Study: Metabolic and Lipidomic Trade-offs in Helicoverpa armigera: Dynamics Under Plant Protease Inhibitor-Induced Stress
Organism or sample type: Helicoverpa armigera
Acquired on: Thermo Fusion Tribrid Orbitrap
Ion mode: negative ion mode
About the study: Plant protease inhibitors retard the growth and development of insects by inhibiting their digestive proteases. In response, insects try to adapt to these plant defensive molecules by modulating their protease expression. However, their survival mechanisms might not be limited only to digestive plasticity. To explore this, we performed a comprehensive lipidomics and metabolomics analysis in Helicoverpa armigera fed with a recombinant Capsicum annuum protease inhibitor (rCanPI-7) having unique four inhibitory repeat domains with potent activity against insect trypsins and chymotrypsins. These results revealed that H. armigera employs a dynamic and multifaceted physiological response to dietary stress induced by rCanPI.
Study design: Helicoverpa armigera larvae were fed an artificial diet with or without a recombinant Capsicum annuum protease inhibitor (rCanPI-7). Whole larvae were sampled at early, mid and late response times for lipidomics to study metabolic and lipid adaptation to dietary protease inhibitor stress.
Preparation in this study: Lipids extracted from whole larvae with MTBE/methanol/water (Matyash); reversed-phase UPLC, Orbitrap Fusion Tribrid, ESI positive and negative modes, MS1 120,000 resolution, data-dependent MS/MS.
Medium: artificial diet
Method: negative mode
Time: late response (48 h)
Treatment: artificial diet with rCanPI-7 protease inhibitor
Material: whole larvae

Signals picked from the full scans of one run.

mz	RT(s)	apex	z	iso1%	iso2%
604.872	335	4.6e4	-	-	-
530.867	335	2.8e4	-	-	-
782.832	335	2.7e4	-	-	-
294.954	335	2.0e4	-	-	-
430.928	335	2.0e4	-	-	-
708.827	335	1.9e4	-	-	-
667.533	335	1.9e4	-	-	-
743.438	335	1.8e4	1	44	-
445.190	335	1.5e4	-	-	-
892.556	335	1.1e4	-	-	-
772.803	335	1.0e4	-	-	-
574.849	335	1.0e4	-	-	-
650.868	336	8.2e4	1	12	-
724.873	336	8.0e4	1	13	-
429.195	336	6.7e4	1	16	-
718.856	336	5.4e4	1	20	-
786.843	336	3.6e4	-	-	-
672.859	336	3.4e4	-	-	-
458.889	336	3.2e4	-	-	-
253.217	336	3.1e4	1	20	-
740.847	336	2.1e4	-	-	-
622.793	336	1.7e4	-	-	-
716.841	336	1.5e4	-	-	-
690.780	336	1.3e4	-	-	-
697.429	336	1.2e4	-	-	-
758.768	336	1.2e4	-	-	-
784.828	336	1.1e4	-	-	-
295.183	336	1.1e4	-	-	-
928.835	336	1.1e4	-	-	-
583.495	336	1.1e4	-	-	-
311.202	336	1.1e4	-	-	-
792.860	338	5.0e4	1	12	-
495.315	338	3.2e4	1	29	-
860.847	338	2.2e4	-	-	-
854.831	338	1.8e4	-	-	-
734.829	338	1.7e4	-	-	-
512.360	338	1.5e4	-	-	-
808.834	338	1.3e4	-	-	-
490.179	338	1.1e4	-	-	-
616.846	338	9.2e3	-	-	-
500.208	340	5.3e4	1	26	-
260.874	340	3.9e4	-	-	-
568.195	340	2.3e4	-	-	-
876.562	340	1.5e4	1	52	-
418.281	340	1.3e4	-	-	-
692.335	340	1.2e4	-	-	-
640.334	342	2.5e4	-	-	-
665.317	342	2.2e4	1	57	-
588.303	342	1.1e4	-	-	-
445.317	342	1.1e4	-	-	-
717.321	343	7.9e4	1	39	10
853.296	343	4.3e4	1	48	-
921.283	343	3.7e4	1	47	-
989.271	343	2.6e4	1	59	-
571.317	343	2.5e4	1	29	-
1057.258	343	2.1e4	1	56	-
438.208	343	2.0e4	-	-	-
639.305	343	1.9e4	-	-	-
779.292	343	1.6e4	1	58	-
711.304	343	1.6e4	-	-	-
847.280	343	1.5e4	-	-	-
775.280	343	1.4e4	-	-	-
707.292	343	1.4e4	-	-	-
843.267	343	1.1e4	-	-	-
1125.245	343	1.1e4	-	-	-
860.566	343	9.7e3	-	-	-
785.309	345	7.0e4	1	38	11
915.267	345	1.2e4	-	-	-
983.254	345	1.0e4	-	-	-
513.381	345	1.0e4	-	-	-
455.211	347	4.9e4	1	32	-
353.306	347	9.2e3	-	-	-
454.203	349	4.4e4	-	-	-
715.370	349	2.7e4	1	47	-
869.652	349	1.3e4	1	47	-
693.548	349	1.0e4	-	-	-
721.538	351	5.9e4	1	43	12
309.171	351	4.6e4	1	21	62
347.220	351	4.5e4	1	25	-
418.830	351	3.3e4	-	-	-
609.510	351	3.3e4	1	42	-
554.805	351	2.1e4	-	-	-
322.904	351	2.1e4	-	-	-
507.315	351	2.0e4	1	30	-
687.158	351	1.6e4	-	-	-
393.894	351	1.5e4	-	-	-
412.289	351	1.3e4	-	-	-
594.865	351	1.2e4	-	-	-
421.272	351	1.1e4	-	-	-
297.153	351	1.1e4	-	-	-
707.474	351	1.1e4	-	-	-
391.247	351	1.1e4	-	-	-
719.564	351	1.0e4	-	-	-
481.354	351	1.0e4	-	-	-
563.432	351	9.9e3	-	-	-
734.444	351	9.3e3	-	-	-
468.897	352	7.0e4	1	10	-
265.148	352	6.4e4	-	-	-
242.943	352	6.3e4	-	-	-
536.884	352	6.2e4	-	-	-
457.113	352	5.3e4	1	22	40
473.283	352	5.0e4	1	38	-
400.909	352	4.9e4	-	-	-
609.474	352	4.7e4	1	36	-
466.166	352	4.1e4	1	19	-
455.112	352	3.8e4	-	-	-
451.115	352	3.8e4	-	-	-
350.843	352	3.7e4	-	-	-
454.113	352	3.7e4	-	-	-
362.941	352	3.2e4	-	-	-
390.901	352	3.1e4	-	-	-
325.184	352	2.9e4	-	-	-
332.922	352	2.9e4	-	-	-
299.919	352	2.7e4	-	-	-
486.818	352	2.6e4	-	-	-
456.114	352	2.5e4	-	-	-
285.243	352	2.4e4	-	-	-
526.876	352	2.1e4	-	-	-
695.522	352	1.9e4	1	43	-
254.917	352	1.8e4	-	-	-
483.195	352	1.8e4	-	-	-
328.861	352	1.8e4	-	-	-
485.258	352	1.7e4	-	-	-
543.300	352	1.6e4	-	-	-
328.904	352	1.3e4	-	-	-
264.934	352	1.2e4	-	-	-
749.128	352	1.2e4	-	-	-
510.334	352	1.2e4	-	-	-
414.127	352	1.1e4	-	-	-
279.241	352	1.1e4	-	-	-
625.469	352	1.1e4	-	-	-
681.141	352	9.9e3	-	-	-
279.224	352	9.4e3	-	-	-
310.931	354	9.0e4	1	6	-
325.238	354	6.6e4	1	22	-
398.132	354	5.0e4	1	22	40
405.161	354	3.8e4	1	21	-
587.432	354	2.4e4	1	42	-
559.473	354	2.3e4	1	44	-
329.152	354	2.1e4	-	-	-
534.154	354	1.4e4	-	-	-
328.168	354	1.2e4	-	-	-
891.120	354	1.2e4	-	-	-
817.116	354	1.1e4	-	-	-
790.526	354	1.0e4	-	-	-
485.069	356	7.3e4	1	15	13
535.356	356	4.7e4	1	36	39
642.396	356	3.9e4	1	42	-
322.914	356	3.7e4	-	-	-
691.332	356	3.5e4	-	-	-
557.108	356	3.3e4	1	32	-
236.105	356	3.1e4	-	-	-
254.926	356	2.8e4	-	-	-
545.385	356	2.5e4	1	34	-
627.424	356	2.0e4	1	36	-
282.856	356	2.0e4	-	-	-
458.879	356	1.8e4	-	-	-
551.183	356	1.8e4	-	-	-
526.866	356	1.6e4	-	-	-
380.166	356	1.5e4	-	-	-
606.136	356	1.3e4	1	45	-
581.455	356	1.2e4	-	-	-
823.133	356	1.0e4	-	-	-
405.268	356	1.0e4	-	-	-
613.315	358	1.0e5	1	40	25
603.114	358	5.2e4	1	26	10
377.164	358	3.6e4	-	-	-
600.290	358	3.0e4	1	31	-
513.064	358	2.4e4	-	-	-
668.277	358	2.3e4	1	39	-
489.304	358	1.9e4	1	31	-
454.927	358	1.7e4	-	-	-
857.579	358	1.6e4	-	-	-
736.265	358	1.4e4	-	-	-
619.170	358	1.3e4	-	-	-
784.478	358	1.2e4	-	-	-
779.620	358	1.1e4	-	-	-
641.338	358	1.0e4	-	-	-
755.145	358	1.0e4	-	-	-
415.208	358	9.9e3	-	-	-
538.149	358	9.6e3	-	-	-
658.391	359	9.8e4	1	44	12
395.153	359	5.6e4	-	-	-
338.197	359	4.6e4	-	-	-
532.302	359	4.3e4	1	31	-
354.301	359	2.9e4	1	32	-
515.374	359	2.0e4	-	-	-
727.370	359	1.5e4	-	-	-
447.909	359	1.4e4	-	-	-
804.253	359	1.1e4	-	-	-
269.139	359	9.9e3	-	-	-
318.952	359	9.4e3	-	-	-
361.163	361	4.0e4	1	29	-
447.146	361	1.7e4	-	-	-
637.396	361	1.6e4	-	-	-
299.259	363	7.4e4	1	22	-
390.892	363	1.7e4	-	-	-
941.456	363	1.1e4	-	-	-
919.474	365	5.3e4	1	49	-
615.390	365	4.9e4	1	44	-
511.346	365	1.9e4	1	42	-
695.413	365	9.6e3	-	-	-
466.330	367	1.0e5	1	26	-
757.454	367	5.2e4	1	47	14
747.425	367	2.4e4	1	42	31
371.901	367	1.7e4	-	-	-
534.318	367	1.1e4	-	-	-
475.289	368	2.8e4	1	33	-
490.330	368	2.5e4	1	23	-
711.448	368	2.4e4	1	35	-
519.312	368	1.3e4	-	-	-
494.325	370	1.7e4	-	-	-
367.264	370	1.6e4	-	-	-
340.285	370	1.3e4	-	-	-
402.301	372	1.8e4	-	-	-
439.888	372	1.8e4	-	-	-
458.869	372	1.5e4	-	-	-
611.344	372	1.1e4	-	-	-
582.378	372	9.5e3	-	-	-
591.463	374	7.2e4	-	-	-
701.512	374	4.8e4	1	43	-
719.522	374	3.4e4	1	37	-
401.925	374	2.2e4	-	-	-
408.161	374	1.9e4	1	24	-
645.306	374	1.3e4	-	-	-
891.526	374	1.2e4	1	63	-
569.385	374	9.6e3	-	-	-
436.877	375	2.5e4	-	-	-
577.318	375	2.2e4	1	37	-
369.301	375	1.9e4	-	-	-
590.902	375	1.1e4	-	-	-
308.916	377	2.8e4	-	-	-
723.554	377	1.5e4	1	46	-
613.445	377	9.8e3	-	-	-
477.304	379	6.3e4	1	31	-
599.395	379	1.8e4	-	-	-
380.317	379	1.5e4	-	-	-
555.346	379	1.0e4	-	-	-
637.469	379	9.6e3	-	-	-
306.919	381	9.0e4	-	-	-
565.375	381	3.4e4	1	39	-
368.889	381	2.3e4	-	-	-
498.916	381	1.7e4	-	-	-
364.878	381	1.6e4	-	-	-
499.354	381	1.3e4	-	-	-
511.885	381	9.9e3	-	-	-
238.932	382	5.5e4	-	-	-
376.903	382	2.9e4	-	-	-
296.890	382	1.6e4	-	-	-
438.874	382	1.1e4	-	-	-
443.897	382	9.3e3	-	-	-
561.358	384	3.1e4	1	35	-
527.374	384	2.0e4	-	-	-
551.329	384	1.7e4	-	-	-
434.862	384	1.7e4	-	-	-
776.814	384	1.1e4	-	-	-
390.881	384	1.1e4	-	-	-
648.853	386	2.1e4	-	-	-
502.849	386	1.7e4	-	-	-
675.336	386	1.5e4	1	45	-
867.595	386	1.3e4	1	62	-
360.974	386	1.2e4	-	-	-
469.913	387	2.5e4	-	-	-
567.261	387	1.7e4	-	-	-
298.887	387	1.1e4	-	-	-
1123.566	387	1.1e4	-	-	-
435.894	387	1.0e4	-	-	-
596.840	387	9.9e3	-	-	-
730.817	387	9.6e3	-	-	-
708.827	389	1.6e4	-	-	-
635.417	389	1.6e4	1	49	-
428.317	389	1.3e4	-	-	-
1009.589	389	1.1e4	1	94	-
734.829	389	1.1e4	-	-	-
575.863	389	9.8e3	-	-	-
483.279	390	2.7e4	1	31	-
475.339	390	2.1e4	-	-	-
605.888	390	1.8e4	-	-	-
594.843	390	1.8e4	-	-	-
854.831	390	1.1e4	-	-	-
587.360	390	1.1e4	-	-	-
571.401	390	1.1e4	-	-	-
927.541	390	1.0e4	-	-	-
772.803	390	9.9e3	-	-	-
374.906	392	9.1e4	-	-	-
504.864	392	3.0e4	-	-	-
432.865	392	2.6e4	-	-	-
786.843	392	2.5e4	-	-	-
644.852	392	1.3e4	-	-	-
265.951	392	1.2e4	-	-	-
808.834	392	1.1e4	-	-	-
844.802	392	9.4e3	-	-	-
525.289	393	9.7e4	1	33	7
537.900	393	2.2e4	-	-	-
526.856	393	2.0e4	-	-	-
570.837	393	1.6e4	-	-	-
942.533	393	1.5e4	1	57	-
874.545	395	9.8e4	1	54	-
782.831	395	3.0e4	1	19	30
572.852	395	2.7e4	-	-	-
368.317	395	2.6e4	1	25	-
568.840	395	2.2e4	-	-	-
496.949	395	1.1e4	-	-	-
366.875	395	9.8e3	-	-	-
701.351	397	5.0e4	1	54	-
792.860	397	3.6e4	-	-	-
786.493	397	2.9e4	1	46	-
604.364	397	2.8e4	1	36	-
669.281	397	2.4e4	1	29	-
860.847	397	2.3e4	-	-	-
704.815	397	2.0e4	-	-	-
240.929	397	1.8e4	-	-	-
362.283	397	1.7e4	-	-	-
697.454	397	1.6e4	1	50	-
850.819	397	1.6e4	-	-	-
926.538	397	1.5e4	-	-	-
662.829	397	1.4e4	-	-	-
372.312	397	1.2e4	-	-	-
706.812	397	1.1e4	-	-	-
428.961	397	1.1e4	-	-	-
459.884	397	1.0e4	-	-	-
994.525	397	9.9e3	-	-	-
226.966	397	9.7e3	-	-	-
506.861	397	9.6e3	-	-	-
725.876	397	9.6e3	-	-	-
595.859	397	9.3e3	-	-	-
577.345	399	9.5e4	1	36	34
770.498	399	5.2e4	1	37	-
444.891	399	4.0e4	-	-	-
718.856	399	3.4e4	1	17	-
640.839	399	2.2e4	-	-	-
773.375	399	2.0e4	1	48	-
636.828	399	1.9e4	-	-	-
541.368	399	1.7e4	1	34	-
638.824	399	1.3e4	-	-	-
527.871	399	1.0e4	-	-	-
928.834	399	9.4e3	-	-	-
714.844	400	4.5e4	1	14	35
512.878	400	3.9e4	-	-	-
589.901	400	2.8e4	-	-	-
500.853	400	2.3e4	-	-	-
564.937	400	1.1e4	-	-	-
895.474	400	9.7e3	-	-	-
646.856	402	6.8e4	1	10	-
721.538	402	5.8e4	1	46	-
333.938	402	2.1e4	-	-	-
465.369	402	1.4e4	-	-	-
673.876	402	1.0e4	-	-	-
1062.512	402	9.2e3	1	57	-
596.393	404	5.1e4	1	35	-
567.369	404	1.2e4	-	-	-
873.229	406	2.7e4	1	35	-
329.233	406	2.1e4	-	-	-
669.267	407	9.5e4	1	32	6
737.254	407	6.9e4	1	33	-
805.242	407	4.9e4	1	42	-
550.282	407	3.0e4	1	26	-
941.216	407	2.4e4	-	-	-
523.263	407	2.4e4	1	26	37
591.251	407	2.1e4	-	-	-
1009.204	407	1.8e4	-	-	-
727.225	407	1.7e4	-	-	-
795.213	407	1.2e4	-	-	-
931.187	407	1.1e4	-	-	-
663.250	407	1.1e4	-	-	-
731.238	407	9.8e3	-	-	-
863.200	407	9.6e3	-	-	-
703.528	409	2.6e4	1	46	-
591.321	409	2.2e4	-	-	-
659.238	409	1.9e4	1	35	37
499.364	409	1.6e4	1	34	-
855.526	411	1.2e4	-	-	-
356.166	411	1.2e4	-	-	-
710.493	411	1.2e4	-	-	-
394.332	413	6.4e4	1	28	-
494.333	413	4.5e4	1	24	-
693.495	413	3.4e4	1	47	-
592.467	413	3.3e4	-	-	-
709.490	413	2.9e4	1	37	-
768.482	413	2.2e4	-	-	-
525.380	413	2.1e4	1	40	-
551.305	413	1.8e4	-	-	-
478.331	413	1.4e4	-	-	-
500.395	413	1.4e4	-	-	-
507.876	413	1.3e4	-	-	-
755.532	413	1.3e4	1	55	-
253.145	413	1.2e4	-	-	-
485.283	413	1.2e4	-	-	-
699.461	413	1.2e4	-	-	-
611.429	413	1.1e4	-	-	-
621.474	413	1.0e4	-	-	-
510.154	413	1.0e4	-	-	-
323.220	413	9.4e3	-	-	-
400.156	415	6.1e4	1	18	-
559.307	415	5.8e4	-	-	-
856.534	415	4.9e4	1	55	-
338.197	415	4.6e4	-	-	-
594.396	415	4.2e4	1	46	-
473.282	415	3.4e4	-	-	-
657.422	415	3.3e4	1	39	-
